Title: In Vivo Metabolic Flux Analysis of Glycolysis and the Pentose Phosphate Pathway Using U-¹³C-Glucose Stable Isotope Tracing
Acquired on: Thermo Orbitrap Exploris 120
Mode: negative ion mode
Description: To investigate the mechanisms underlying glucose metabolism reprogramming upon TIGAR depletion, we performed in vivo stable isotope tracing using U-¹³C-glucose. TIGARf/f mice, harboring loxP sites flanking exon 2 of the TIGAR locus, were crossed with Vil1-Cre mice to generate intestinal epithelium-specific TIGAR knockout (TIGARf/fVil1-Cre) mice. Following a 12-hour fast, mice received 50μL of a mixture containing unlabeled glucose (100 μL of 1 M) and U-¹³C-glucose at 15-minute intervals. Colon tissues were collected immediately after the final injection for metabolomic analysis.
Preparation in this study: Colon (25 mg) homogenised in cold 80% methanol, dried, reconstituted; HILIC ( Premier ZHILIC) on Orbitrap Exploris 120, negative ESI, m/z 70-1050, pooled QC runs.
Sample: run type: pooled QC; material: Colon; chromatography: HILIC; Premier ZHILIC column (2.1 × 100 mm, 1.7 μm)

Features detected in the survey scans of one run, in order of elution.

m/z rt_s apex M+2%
321.0280 21 6.4e5 -
479.2105 21 6.3e5 -
455.2107 21 6.0e5 -
198.0309 21 5.7e5 -
513.3223 21 4.7e5 -
149.0096 21 3.6e5 -
477.3583 21 3.6e5 -
160.0103 21 3.2e5 -
571.2133 21 2.6e5 -
233.1547 21 2.4e6 -
250.1449 21 1.2e6 -
365.3424 21 1.1e6 -
421.2265 21 8.2e5 -
479.2837 21 8.2e5 -
481.2994 21 7.8e5 -
381.2314 21 6.7e5 -
683.5254 21 6.6e5 -
389.2909 21 6.2e5 -
349.0226 21 5.9e5 -
515.3380 21 5.5e5 -
531.3330 21 5.3e5 -
281.1582 21 5.3e5 -
723.5935 21 5.2e5 -
459.2303 21 4.6e5 -
375.2420 21 4.0e5 -
433.2147 21 3.4e5 -
441.3222 21 3.2e5 -
792.4895 21 3.2e5 -
208.0265 22 2.5e6 -
335.2955 22 1.9e6 -
659.5258 22 1.8e6 -
656.5010 22 1.7e6 -
311.2955 22 1.7e6 -
680.5007 22 1.7e6 -
361.3112 22 1.5e6 -
356.2677 22 1.5e6 -
706.5165 22 1.4e6 -
661.5421 22 1.1e6 -
363.3270 22 1.0e6 -
337.2055 22 9.9e5 -
180.0315 22 9.7e5 -
839.4867 22 6.2e5 -
232.0364 22 1.9e6 -
870.5370 22 1.3e6 -
795.5187 22 1.2e6 -
136.8917 22 1.1e6 -
702.4848 22 1.1e6 -
815.4870 22 9.2e5 -
239.0597 22 8.2e5 -
654.4854 22 7.8e5 -
96.2791 22 4.9e5 -
769.5022 22 2.0e6 -
866.5906 22 1.7e6 -
297.2800 22 1.7e6 -
845.5338 22 1.5e6 -
791.4869 22 7.0e5 -
771.5173 23 1.5e6 -
191.1805 23 1.8e6 -
745.5023 23 1.7e6 -
155.0269 23 1.4e6 -
843.5945 23 1.2e6 -
319.2645 23 1.1e6 -
429.1738 23 9.6e5 -
76.3125 23 7.5e5 -
229.1961 23 2.1e6 -
868.6063 23 1.4e6 -
70.3124 23 1.3e6 -
75.8086 23 1.1e6 -
81.8086 23 7.6e5 -
607.4720 23 1.3e6 -
441.2029 23 1.3e6 -
561.4887 23 1.2e6 -
363.2519 23 1.2e6 -
293.2485 23 1.1e6 -
75.8081 23 6.3e5 -
746.5119 24 1.6e6 -
205.1962 24 1.2e6 -
434.2370 24 2.5e6 -
249.1497 24 1.8e6 -
381.1737 24 1.7e6 -
814.5598 24 1.7e6 -
330.2425 24 1.3e6 -
606.8443 24 1.2e6 -
444.3152 24 8.1e5 -
864.5758 24 2.0e6 -
433.2723 24 1.7e6 -
307.1916 24 1.5e6 -
722.5131 24 1.4e6 -
428.1603 24 1.4e6 -
325.2172 24 1.0e6 -
358.2422 24 7.0e5 -
386.2370 24 2.5e6 -
158.9391 24 2.4e6 -
405.1737 24 1.5e6 -
347.2591 24 1.3e6 -
299.2015 24 1.1e6 -
869.6099 24 1.0e6 -
437.3037 25 2.4e6 -
842.5904 25 2.1e6 -
300.2625 25 1.7e6 -
379.1580 25 1.4e6 -
790.5604 25 1.3e6 -
556.2678 25 8.2e5 -
738.5080 25 8.1e5 -
749.5308 25 7.9e5 -
451.2830 25 1.8e6 -
343.2278 25 1.6e6 -
838.5597 25 1.2e6 -
345.2434 25 1.2e6 -
239.2017 25 1.1e6 -
762.5074 25 9.5e5 -
557.4569 25 6.9e5 -
762.5292 25 5.4e5 -
606.8533 25 9.4e5 -
265.2172 25 7.3e5 -
135.0452 25 7.1e5 -
242.2207 26 1.7e6 -
449.2672 26 1.3e6 -
73.0295 26 9.7e5 -
249.1860 26 1.6e6 -
168.9894 26 2.0e6 -
323.2591 26 8.2e5 -
285.2436 26 5.4e5 -
270.2519 26 5.3e5 -
817.5794 26 1.8e6 -
213.1860 26 1.5e6 -
195.1390 26 6.8e5 -
239.1288 26 6.3e5 -
455.1948 26 5.7e5 -
509.1976 26 5.2e5 -
121.0295 27 2.0e6 -
293.2122 27 1.9e6 -
320.2312 27 1.5e6 -
458.2081 27 5.0e5 -
235.1703 27 4.1e5 -
812.5441 27 3.8e5 -
431.3167 27 3.1e5 -
225.0720 27 8.4e5 -
630.3411 27 8.3e5 -
138.0197 27 6.7e5 -
508.3044 27 7.1e5 -
255.1966 27 5.0e5 -
335.2228 27 4.8e5 -
824.5819 27 4.0e5 -
89.0244 27 3.5e5 -
456.1928 27 3.2e5 -
431.1954 27 3.2e5 -
334.2058 27 3.1e5 -
269.1313 27 1.5e6 -
211.1703 27 6.6e5 -
277.1445 27 5.7e5 -
606.3409 27 3.8e5 -
452.2864 27 3.8e5 -
249.1530 28 1.8e6 -
197.1547 28 1.7e6 -
267.1966 28 1.0e6 -
454.3044 28 8.8e5 -
84.9906 28 5.5e5 -
759.5656 28 4.7e5 -
283.2276 28 3.8e5 -
421.2360 28 3.7e5 -
309.2074 28 2.6e5 -
185.1547 28 1.3e6 -
761.5814 28 1.2e6 -
311.2228 28 9.8e5 -
281.2124 28 9.7e5 -
204.1241 28 4.4e5 -
485.3272 28 3.9e5 -
596.3569 28 3.5e5 -
253.1810 28 3.2e5 -
845.6098 28 3.1e5 -
214.0986 28 7.0e5 -
249.1495 28 4.9e5 -
457.2107 28 3.7e5 -
257.2122 28 3.6e5 -
183.0047 28 3.5e5 -
359.2226 28 3.4e5 -
435.3115 28 2.7e5 -
261.1861 28 2.5e5 -
248.1326 29 1.7e6 -
275.1436 29 6.2e5 -
187.0877 29 5.2e5 -
321.0437 29 5.8e5 -
235.1373 29 5.1e5 -
433.3323 29 4.6e5 -
199.0070 29 1.0e6 -
93.0094 29 3.1e5 -
214.1449 29 2.8e5 -
243.1966 29 9.3e5 -
135.0451 29 6.9e5 -
610.4095 29 5.8e5 -
245.0125 29 3.2e5 -
441.3010 29 2.7e5 -
246.1169 29 2.6e5 -
70.0298 30 1.5e6 -
313.2385 30 1.1e6 -
376.2937 30 6.9e5 -
201.0227 30 5.9e5 -
260.1438 30 4.5e5 -
640.2921 30 4.4e5 -
272.0962 30 3.4e5 -
585.3519 30 3.2e5 -
634.4089 30 3.1e5 -
141.0170 30 2.7e5 -
632.3933 30 2.6e5 -
230.9969 30 2.5e5 -
309.1706 30 7.1e5 -
328.2129 30 4.6e5 -
530.2892 30 3.6e5 -
265.1809 30 3.3e5 -
277.1228 30 2.8e5 -
225.0076 30 2.7e5 -
236.1054 30 2.1e6 -
883.5340 30 1.3e6 -
315.2541 30 7.7e5 -
630.3773 30 6.9e5 -
553.2761 30 6.8e5 -
636.4245 30 6.0e5 -
556.3047 30 5.7e5 -
554.2892 30 4.8e5 -
234.1169 30 4.3e5 -
638.4404 30 3.9e5 -
804.6122 30 3.4e5 -
98.9491 30 2.7e5 -
608.3935 30 2.0e6 -
506.2888 30 1.5e6 -
221.1547 30 1.3e6 -
469.2959 30 8.1e5 -
559.3045 30 7.4e5 -
881.5184 30 4.2e5 -
458.3359 30 4.2e5 -
183.1390 30 3.9e5 -
220.1468 30 3.5e5 -
802.5970 30 3.2e5 -
193.1234 30 2.9e5 -
305.1759 30 2.7e5 -
319.1333 30 2.7e5 -
165.9791 31 1.1e6 -
395.1241 31 5.2e5 -
628.1983 31 4.9e5 -
442.2066 31 2.5e5 -
552.2733 31 2.1e6 -
538.3514 31 1.4e6 -
300.1024 31 1.2e6 -
557.2894 31 1.1e6 -
834.5279 31 8.9e5 -
414.2134 31 8.4e5 -
884.5374 31 7.4e5 -
810.5290 31 7.1e5 -
480.2736 31 6.1e5 -
596.3933 31 5.5e5 -
368.1052 31 5.2e5 -
584.3576 31 4.6e5 -
153.0194 31 4.6e5 -
501.3001 31 4.6e5 -
437.2673 31 4.0e5 -
558.3335 31 3.9e5 -
776.5809 31 3.0e5 -
379.2490 31 2.8e5 -
225.1496 31 2.8e5 -
513.3102 31 2.6e5 -
274.1119 31 2.6e5 -
565.3622 31 2.4e6 -
606.3778 31 1.7e6 -
269.1395 31 8.3e5 -
291.1385 31 7.5e5 -
626.3463 31 7.3e5 -
79.9572 31 4.1e5 -
169.1234 31 4.0e5 -
227.1653 31 3.2e5 -
564.3670 31 2.9e5 -
778.5960 31 2.7e5 -
107.0502 31 1.3e6 -
457.3324 31 1.2e6 -
203.0020 32 9.3e5 -
583.1982 32 3.9e5 -
535.3042 32 3.5e5 -
857.5184 32 2.3e6 -
215.1653 32 1.8e6 -
220.1013 32 1.3e6 -
247.1122 32 3.6e5 -
237.1496 32 3.3e5 -
526.2579 32 3.3e5 -
627.3496 32 3.2e5 -
563.3467 32 1.2e6 -
473.3272 32 1.1e6 -
533.2887 32 9.7e5 -
609.3968 32 7.6e5 -
557.3197 32 5.1e5 -
504.2734 32 5.0e5 -
492.3458 32 4.3e5 -
505.2572 32 3.8e5 -
652.4558 32 3.5e5 -
487.3428 32 3.0e5 -
597.3965 32 2.8e5 -
604.3627 33 1.3e6 -
497.2884 33 1.1e6 -
833.5184 33 8.6e5 -
297.1345 33 6.0e5 -
539.3551 33 3.9e5 -
501.3221 33 3.8e5 -
594.3777 33 3.7e5 -
490.3300 33 3.5e5 -
855.5024 33 3.1e5 -
495.2724 33 2.9e5 -
237.0802 33 2.6e5 -
556.3263 33 6.8e5 -
534.3564 33 6.1e5 -
209.1542 33 5.8e5 -
494.3252 33 5.2e5 -
285.2072 33 4.9e5 -
327.2178 33 3.3e5 -
836.5393 33 3.2e5 -
882.5229 33 3.0e5 -
277.1228 33 1.0e6 -
481.2573 33 9.6e5 -
450.2990 33 8.7e5 -
1049.6778 33 6.4e5 -
957.6306 33 5.6e5 -
561.3309 33 5.3e5 -
199.1704 33 5.2e5 -
488.3144 33 4.4e5 -
469.2571 33 4.0e5 -
530.3258 33 3.3e5 -
485.2908 33 3.0e5 -
143.1078 33 2.0e6 -
129.0194 33 1.6e6 -
540.3668 33 1.4e6 -
566.3825 33 1.3e6 -
562.2244 33 1.2e6 -
233.0965 33 1.2e6 -
99.0087 33 7.5e5 -
526.2948 33 7.0e5 -
532.3411 33 6.8e5 -
369.2142 33 6.2e5 -
564.2398 33 5.9e5 -
138.5876 33 4.3e5 -
1003.6708 33 3.8e5 -
283.1916 33 3.6e5 -
564.3506 33 3.5e5 -
185.1183 33 3.4e5 -
381.2644 33 3.4e5 -
223.1704 33 2.7e5 -
85.0295 33 2.7e5 -
253.1445 34 2.1e6 -
502.2940 34 1.5e6 11
536.2086 34 1.5e6 -
973.6252 34 1.5e6 -
975.6416 34 1.4e6 -
360.1962 34 1.3e6 -
274.1118 34 1.1e6 -
329.2334 34 1.0e6 -
79.9573 34 9.3e5 -
931.6156 34 7.7e5 32
301.1228 34 7.5e5 -
202.0543 34 7.4e5 -
409.2360 34 6.6e5 -
173.9908 34 6.1e5 -
492.3094 34 5.0e5 -
270.2075 34 4.3e5 -
287.2228 34 4.1e5 -
959.6456 34 4.0e5 -
260.0962 34 3.9e5 -
600.2034 34 3.3e5 -
486.2982 34 3.0e5 -
606.8412 34 2.7e5 -
578.2191 34 2.2e6 -
466.2939 34 2.1e6 -
203.0866 34 1.9e6 -
203.0824 34 1.4e6 -
353.2333 34 1.3e6 -
187.1340 34 1.3e6 -
165.0921 34 1.2e6 -
466.3303 34 9.4e5 -
233.1183 34 9.2e5 -
566.3461 34 8.7e5 -
570.3410 34 7.5e5 -
450.2070 34 7.4e5 -
832.5342 34 7.2e5 -
830.5189 34 5.9e5 -
598.3722 34 5.7e5 -
199.1340 34 5.7e5 -
449.3271 34 5.0e5 -
788.5081 34 4.9e5 -
434.2675 34 4.6e5 -
271.2068 34 4.4e5 -
1001.6563 34 3.7e5 -
189.1285 34 3.5e5 -
134.0472 34 2.4e6 -
221.0819 34 2.1e6 -
296.0823 34 2.1e6 -
580.2349 34 2.0e6 -
552.2036 34 1.9e6 -
886.6177 34 1.2e6 -
947.6106 34 1.1e6 -
349.2384 34 7.9e5 -
451.1429 34 7.8e5 -
487.3065 34 7.3e5 -
422.2676 34 6.8e5 -
369.2281 34 6.5e5 -
